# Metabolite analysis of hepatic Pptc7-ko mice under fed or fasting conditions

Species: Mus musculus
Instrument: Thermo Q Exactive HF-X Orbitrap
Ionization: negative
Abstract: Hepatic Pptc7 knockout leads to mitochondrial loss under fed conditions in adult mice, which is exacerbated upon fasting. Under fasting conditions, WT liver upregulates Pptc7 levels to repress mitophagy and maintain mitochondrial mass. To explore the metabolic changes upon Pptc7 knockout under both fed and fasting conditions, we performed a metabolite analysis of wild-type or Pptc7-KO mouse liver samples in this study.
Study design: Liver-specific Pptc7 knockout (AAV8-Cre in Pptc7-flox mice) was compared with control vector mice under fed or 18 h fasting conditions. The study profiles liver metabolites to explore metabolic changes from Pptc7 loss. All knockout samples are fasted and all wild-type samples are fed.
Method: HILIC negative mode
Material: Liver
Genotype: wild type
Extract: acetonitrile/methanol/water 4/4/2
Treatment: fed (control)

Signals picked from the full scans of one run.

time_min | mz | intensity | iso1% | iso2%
21.92 | 93.008 | 8.2e5 | - | -
21.92 | 101.060 | 6.4e5 | - | -
21.93 | 154.876 | 9.4e5 | - | -
21.93 | 140.908 | 8.3e5 | - | -
21.93 | 146.850 | 8.2e5 | - | -
21.94 | 98.948 | 1.1e6 | - | -
21.94 | 194.988 | 6.1e5 | - | -
21.95 | 91.029 | 1.3e6 | - | -
21.97 | 96.008 | 6.9e5 | - | -
21.98 | 197.963 | 1.1e6 | - | -
21.99 | 112.051 | 1.4e6 | - | -
21.99 | 114.935 | 9.8e5 | - | -
22.00 | 116.024 | 1.6e6 | - | -
22.03 | 156.990 | 3.1e6 | - | -
22.03 | 73.028 | 2.8e6 | - | -
22.03 | 91.029 | 1.4e6 | - | -
22.03 | 160.911 | 7.0e5 | 13 | -
22.03 | 146.850 | 6.4e5 | - | -
22.03 | 140.907 | 6.1e5 | - | -
22.04 | 98.948 | 1.0e6 | - | -
22.04 | 88.039 | 7.5e5 | - | -
22.07 | 134.046 | 2.0e6 | - | -
22.07 | 142.050 | 6.5e5 | - | -
22.08 | 128.034 | 1.8e6 | - | -
22.08 | 119.946 | 1.1e6 | - | -
22.08 | 317.902 | 8.1e5 | - | -
22.10 | 174.954 | 4.0e6 | - | -
22.10 | 84.950 | 2.3e6 | - | -
22.10 | 288.909 | 5.2e5 | - | -
22.11 | 208.934 | 4.1e6 | - | -
22.11 | 508.813 | 3.8e6 | - | -
22.11 | 210.931 | 1.9e6 | - | -
22.11 | 373.864 | 1.9e6 | - | -
22.11 | 76.969 | 1.2e6 | - | -
22.11 | 632.772 | 1.2e6 | - | -
22.11 | 510.810 | 1.2e6 | 28 | -
22.11 | 155.946 | 1.1e6 | - | -
22.11 | 232.858 | 1.1e6 | - | -
22.11 | 233.158 | 1.1e6 | - | -
22.11 | 414.821 | 9.1e5 | - | -
22.11 | 276.876 | 8.1e5 | - | -
22.11 | 233.978 | 7.6e5 | - | -
22.11 | 140.985 | 7.5e5 | - | -
22.11 | 311.262 | 7.0e5 | - | -
22.11 | 132.953 | 5.2e5 | - | -
22.11 | 209.934 | 5.1e5 | - | -
22.12 | 448.846 | 2.4e6 | 33 | -
22.12 | 432.832 | 2.2e6 | - | -
22.12 | 550.769 | 1.7e6 | - | -
22.12 | 286.912 | 1.5e6 | - | -
22.12 | 354.854 | 1.2e6 | - | -
22.12 | 156.943 | 7.7e5 | - | -
22.12 | 492.799 | 6.1e5 | - | -
22.12 | 312.953 | 5.1e5 | - | -
22.13 | 103.039 | 6.8e5 | - | -
22.14 | 116.927 | 4.0e6 | - | -
22.14 | 136.990 | 2.2e6 | - | -
22.14 | 91.029 | 9.7e5 | - | -
22.14 | 95.979 | 7.3e5 | - | -
22.15 | 336.898 | 2.5e6 | 25 | -
22.15 | 490.802 | 2.2e6 | 34 | -
22.15 | 496.825 | 1.4e6 | - | -
22.15 | 275.879 | 1.1e6 | - | -
22.15 | 628.746 | 8.3e5 | - | -
22.15 | 551.769 | 8.2e5 | - | -
22.15 | 335.902 | 6.9e5 | - | -
22.15 | 295.942 | 6.6e5 | - | -
22.15 | 552.767 | 6.4e5 | - | -
22.15 | 136.935 | 6.1e5 | - | -
22.15 | 650.728 | 5.3e5 | - | -
22.15 | 258.921 | 5.2e5 | - | -
22.15 | 314.904 | 4.9e5 | - | -
22.16 | 452.817 | 4.4e6 | - | -
22.16 | 412.825 | 4.2e6 | 32 | -
22.16 | 431.835 | 3.5e6 | - | -
22.16 | 573.805 | 2.3e6 | - | -
22.16 | 434.806 | 2.2e6 | - | -
22.16 | 513.838 | 1.7e6 | - | -
22.16 | 236.918 | 1.2e6 | - | -
22.16 | 452.872 | 1.1e6 | - | -
22.16 | 393.850 | 1.1e6 | - | -
22.16 | 374.862 | 7.7e5 | - | -
22.16 | 236.925 | 6.5e5 | - | -
22.16 | 633.772 | 5.4e5 | - | -
22.16 | 155.037 | 5.3e5 | - | -
22.17 | 84.950 | 2.9e6 | - | -
22.17 | 124.001 | 2.2e6 | - | -
22.17 | 196.902 | 1.6e6 | - | -
22.17 | 130.956 | 1.4e6 | - | -
22.17 | 137.985 | 1.2e6 | - | -
22.17 | 117.018 | 5.4e5 | - | -
22.18 | 116.927 | 4.0e6 | - | -
22.18 | 111.019 | 5.8e5 | - | -
22.18 | 293.221 | 5.3e5 | - | -
22.18 | 313.898 | 3.8e6 | - | -
22.18 | 295.887 | 3.2e6 | - | -
22.18 | 232.988 | 1.1e6 | 21 | -
22.18 | 91.029 | 9.8e5 | - | -
22.18 | 394.847 | 8.0e5 | - | -
22.18 | 294.950 | 7.9e5 | - | -
22.18 | 433.832 | 6.1e5 | - | -
22.18 | 155.035 | 5.6e5 | - | -
22.18 | 98.024 | 5.4e5 | - | -
22.18 | 297.243 | 5.2e5 | - | -
22.19 | 509.812 | 1.4e6 | - | -
22.19 | 314.895 | 1.4e6 | - | -
22.19 | 256.869 | 6.3e5 | - | -
22.19 | 371.922 | 5.8e5 | - | -
22.20 | 124.006 | 1.8e6 | - | -
22.20 | 214.914 | 1.5e6 | - | -
22.20 | 485.282 | 1.0e6 | - | -
22.20 | 454.814 | 9.7e5 | 47 | 20
22.20 | 530.794 | 7.9e5 | 37 | -
22.20 | 279.233 | 7.4e5 | - | -
22.20 | 292.798 | 5.6e5 | - | -
22.20 | 575.803 | 5.4e5 | - | -
22.21 | 435.861 | 4.4e6 | - | -
22.21 | 470.828 | 4.4e6 | 34 | 23
22.21 | 392.851 | 3.9e6 | - | -
22.21 | 284.267 | 3.5e6 | 12 | -
22.21 | 436.857 | 3.0e6 | 20 | -
22.21 | 235.921 | 3.0e6 | - | -
22.21 | 379.252 | 1.7e6 | - | -
22.21 | 512.784 | 1.4e6 | - | -
22.21 | 514.836 | 1.3e6 | 33 | -
22.21 | 374.840 | 1.0e6 | 26 | -
22.21 | 429.198 | 9.7e5 | - | -
22.21 | 278.930 | 8.8e5 | - | -
22.21 | 87.008 | 8.4e5 | - | -
22.21 | 435.806 | 7.2e5 | - | -
22.21 | 171.138 | 6.3e5 | - | -
22.22 | 392.905 | 2.6e6 | - | -
22.22 | 76.969 | 1.2e6 | - | -
22.22 | 296.884 | 1.1e6 | - | -
22.22 | 130.930 | 5.1e5 | - | -
22.23 | 450.834 | 8.4e5 | - | -
22.23 | 590.760 | 7.9e5 | - | -
22.23 | 129.091 | 6.9e5 | - | -
22.23 | 310.799 | 6.5e5 | - | -
22.23 | 269.212 | 5.7e5 | - | -
22.24 | 84.950 | 3.2e6 | - | -
22.24 | 351.221 | 2.4e6 | - | -
22.24 | 574.803 | 1.7e6 | - | -
22.24 | 453.817 | 1.3e6 | - | -
22.24 | 513.783 | 6.1e5 | - | -
22.25 | 199.170 | 1.7e6 | - | -
22.25 | 232.861 | 1.0e6 | - | -
22.25 | 534.788 | 5.5e5 | 49 | -
22.25 | 157.086 | 5.2e5 | - | -
22.27 | 166.017 | 9.1e5 | - | -
22.27 | 457.229 | 7.3e5 | 35 | -
22.28 | 145.061 | 5.3e5 | - | -
22.28 | 93.008 | 1.4e6 | - | -
22.28 | 91.029 | 1.1e6 | - | -
22.28 | 87.008 | 8.7e5 | - | -
22.29 | 232.694 | 2.9e6 | - | -
22.29 | 124.001 | 2.8e6 | - | -
22.29 | 281.248 | 2.1e6 | - | -
22.29 | 310.547 | 1.6e6 | - | -
22.29 | 154.876 | 1.6e6 | - | -
22.29 | 233.152 | 1.6e6 | 16 | 12
22.29 | 292.567 | 1.4e6 | - | -
22.29 | 311.252 | 8.8e5 | - | -
22.29 | 293.212 | 8.4e5 | - | -
22.29 | 146.850 | 6.1e5 | - | -
22.29 | 277.927 | 5.6e5 | - | -
22.29 | 311.000 | 5.5e5 | - | -
22.29 | 352.223 | 4.9e5 | - | -
22.30 | 116.928 | 3.7e6 | - | -
22.30 | 76.969 | 1.1e6 | - | -
22.30 | 155.124 | 9.5e5 | - | -
22.30 | 333.884 | 5.4e5 | - | -
22.31 | 84.950 | 3.7e6 | - | -
22.31 | 73.028 | 2.8e6 | - | -
22.31 | 135.970 | 2.5e6 | - | -
22.31 | 101.060 | 1.7e6 | - | -
22.31 | 269.248 | 6.1e5 | - | -
22.33 | 486.802 | 6.6e5 | - | -
22.33 | 293.176 | 5.0e5 | - | -
22.34 | 241.217 | 5.4e5 | - | -
22.36 | 227.201 | 9.7e5 | 25 | -
22.38 | 315.872 | 5.8e5 | - | -
22.39 | 248.973 | 2.4e6 | - | -
22.39 | 91.029 | 1.3e6 | - | -
22.39 | 157.122 | 8.9e5 | - | -
22.39 | 140.907 | 7.8e5 | - | -
22.39 | 253.217 | 7.3e5 | - | -
22.42 | 73.028 | 3.2e6 | - | -
22.42 | 126.904 | 7.1e5 | - | -
22.42 | 83.024 | 6.4e5 | - | -
22.42 | 489.277 | 5.5e5 | - | -
22.42 | 332.884 | 2.4e6 | - | -
22.42 | 232.992 | 6.1e5 | - | -
22.42 | 135.019 | 5.4e5 | - | -
22.43 | 85.003 | 1.5e6 | - | -
22.43 | 171.102 | 6.5e5 | - | -
22.48 | 158.911 | 6.9e5 | - | -
22.52 | 162.982 | 1.7e6 | - | -
22.52 | 143.107 | 6.3e5 | - | -
22.53 | 124.001 | 3.2e6 | - | -
22.53 | 76.969 | 7.2e5 | - | -
22.54 | 93.008 | 1.5e6 | - | -
22.56 | 91.029 | 1.1e6 | - | -
22.60 | 117.928 | 5.6e5 | - | -
22.62 | 137.986 | 1.0e6 | - | -
22.63 | 135.970 | 2.6e6 | - | -
22.63 | 88.039 | 1.0e6 | - | -
22.65 | 365.267 | 8.8e5 | - | -
22.66 | 314.873 | 2.4e6 | - | -
22.66 | 116.024 | 1.6e6 | 8 | -
22.66 | 376.890 | 1.1e6 | - | -
22.67 | 73.028 | 2.7e6 | - | -
22.67 | 375.894 | 1.6e6 | - | -
22.67 | 85.003 | 1.4e6 | - | -
22.67 | 91.029 | 1.0e6 | - | -
22.67 | 129.055 | 6.3e5 | - | -
22.68 | 208.072 | 5.6e5 | - | -
22.71 | 594.787 | 1.2e6 | - | -
22.71 | 232.987 | 5.2e5 | - | -
22.73 | 116.928 | 4.4e6 | - | -
22.75 | 73.028 | 2.6e6 | - | -
22.76 | 93.008 | 1.6e6 | - | -
22.77 | 91.029 | 1.0e6 | - | -
22.77 | 337.236 | 1.3e6 | - | -
22.77 | 116.933 | 1.3e6 | - | -
22.87 | 223.020 | 3.8e6 | - | -
22.87 | 124.001 | 3.7e6 | 4 | -
22.87 | 142.019 | 3.3e6 | - | -
22.87 | 116.928 | 3.1e6 | - | -
22.87 | 336.910 | 1.7e6 | - | -
22.87 | 254.906 | 1.6e6 | - | -
22.87 | 85.003 | 1.6e6 | - | -
22.87 | 116.024 | 1.5e6 | 9 | -
22.87 | 91.029 | 1.1e6 | - | -
22.87 | 396.876 | 9.3e5 | 25 | -
22.87 | 148.969 | 8.1e5 | - | -
22.87 | 330.902 | 7.5e5 | - | -
22.87 | 387.026 | 7.4e5 | - | -
22.87 | 374.948 | 6.8e5 | - | -
22.87 | 475.853 | 6.4e5 | - | -
22.87 | 672.764 | 5.5e5 | - | -
22.87 | 125.899 | 5.5e5 | - | -
22.87 | 418.913 | 4.9e5 | - | -
22.88 | 141.123 | 5.8e5 | - | -
22.88 | 233.152 | 5.8e5 | - | -
22.88 | 155.124 | 5.2e5 | - | -
22.89 | 114.935 | 2.8e6 | - | -
22.90 | 305.023 | 2.4e6 | 11 | -
22.90 | 414.887 | 2.3e6 | - | -
22.90 | 474.854 | 2.3e6 | - | -
22.90 | 396.931 | 1.6e6 | - | -
22.90 | 134.046 | 1.5e6 | - | -
22.90 | 516.810 | 1.4e6 | - | -
22.90 | 68.013 | 9.5e5 | - | -
22.90 | 654.808 | 6.8e5 | - | -
22.90 | 102.019 | 6.4e5 | - | -
22.91 | 254.961 | 3.9e6 | - | -
22.91 | 244.897 | 1.1e6 | - | -
22.91 | 140.908 | 8.5e5 | - | -
22.91 | 146.850 | 7.8e5 | - | -
22.91 | 154.876 | 7.6e5 | - | -
22.91 | 116.971 | 6.8e5 | - | -
22.91 | 276.943 | 5.9e5 | - | -
22.94 | 123.901 | 9.8e5 | - | -
22.94 | 231.943 | 6.8e5 | - | -
22.95 | 174.001 | 5.2e5 | - | -
22.96 | 85.003 | 1.3e6 | - | -
22.97 | 162.939 | 1.1e6 | - | -
22.97 | 116.933 | 1.2e6 | - | -
22.98 | 93.008 | 1.5e6 | - | -
22.98 | 316.924 | 1.1e6 | - | -
22.98 | 456.843 | 1.0e6 | - | -
22.98 | 534.820 | 9.5e5 | - | -
22.98 | 336.964 | 5.9e5 | - | -
22.98 | 415.887 | 5.6e5 | - | -
